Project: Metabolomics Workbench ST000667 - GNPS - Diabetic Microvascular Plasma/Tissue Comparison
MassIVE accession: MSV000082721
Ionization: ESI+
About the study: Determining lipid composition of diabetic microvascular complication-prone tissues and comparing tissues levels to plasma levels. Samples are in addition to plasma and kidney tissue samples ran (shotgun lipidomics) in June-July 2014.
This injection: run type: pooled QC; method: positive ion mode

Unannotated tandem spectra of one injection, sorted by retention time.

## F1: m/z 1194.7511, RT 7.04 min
289.1495,"6"  588.3104,"4"  614.3251,"4"  887.5670,"5"  902.4640,"4"  937.0976,"8"  993.6450,"7"  1050.1871,"9"  1050.6863,"4"  1087.3273,"7"  1120.3501,"33"  1120.6854,"14"  1123.7147,"5"  1139.3657,"6"  1173.2534,"9"  1173.7494,"4"  1177.7025,"9"  1183.3757,"100"  1183.7084,"38"  1184.0482,"4"  1189.0461,"10"  1194.7388,"4"

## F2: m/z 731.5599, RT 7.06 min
184.0742,"2"  284.2941,"10"  285.2975,"6"  386.2821,"2"  533.5488,"5"  550.5522,"19"  551.5580,"83"  562.5259,"2"  568.5629,"22"  569.5673,"100"  713.6160,"3"  714.5118,"3"

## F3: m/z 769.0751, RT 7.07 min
341.3048,"11"  627.5319,"100"  628.5328,"7"  709.5089,"3"

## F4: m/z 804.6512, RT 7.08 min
184.0746,"15"  619.5606,"2"  746.6017,"100"  804.6529,"13"

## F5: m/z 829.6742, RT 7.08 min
184.0745,"15"  770.6022,"8"  771.6066,"100"  811.6826,"2"  829.6618,"27"

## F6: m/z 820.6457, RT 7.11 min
184.0733,"19"  635.5812,"3"  762.5926,"100"

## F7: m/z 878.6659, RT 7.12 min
184.0730,"11"  780.6659,"9"  820.6111,"100"  878.6658,"15"

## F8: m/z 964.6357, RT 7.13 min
184.0736,"11"  770.5984,"100"  964.6354,"14"

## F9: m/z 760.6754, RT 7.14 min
124.9999,"3"  184.0728,"100"  185.0757,"23"  339.2881,"3"  702.5374,"2"  742.6241,"7"  758.1913,"4"

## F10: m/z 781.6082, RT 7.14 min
184.0699,"1"  386.2711,"1"  598.5467,"16"  601.5851,"1"  612.5409,"1"  722.5402,"26"  763.5960,"1"  763.6145,"2"  772.6003,"1"  781.6117,"100"

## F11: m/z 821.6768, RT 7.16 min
184.0728,"14"  762.5929,"10"  763.5985,"100"

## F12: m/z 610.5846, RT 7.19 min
59.0624,"23"  252.2647,"1"  264.2661,"9"  282.2774,"2"  311.2581,"1"  312.2618,"2"  313.2591,"2"  337.2706,"1"  338.2775,"3"  339.2785,"2"  355.0620,"1"  534.5236,"5"  574.5447,"3"  574.5695,"1"  575.4895,"7"  592.5629,"14"  593.5004,"2"  608.6068,"1"  608.6534,"1"  610.5814,"100"
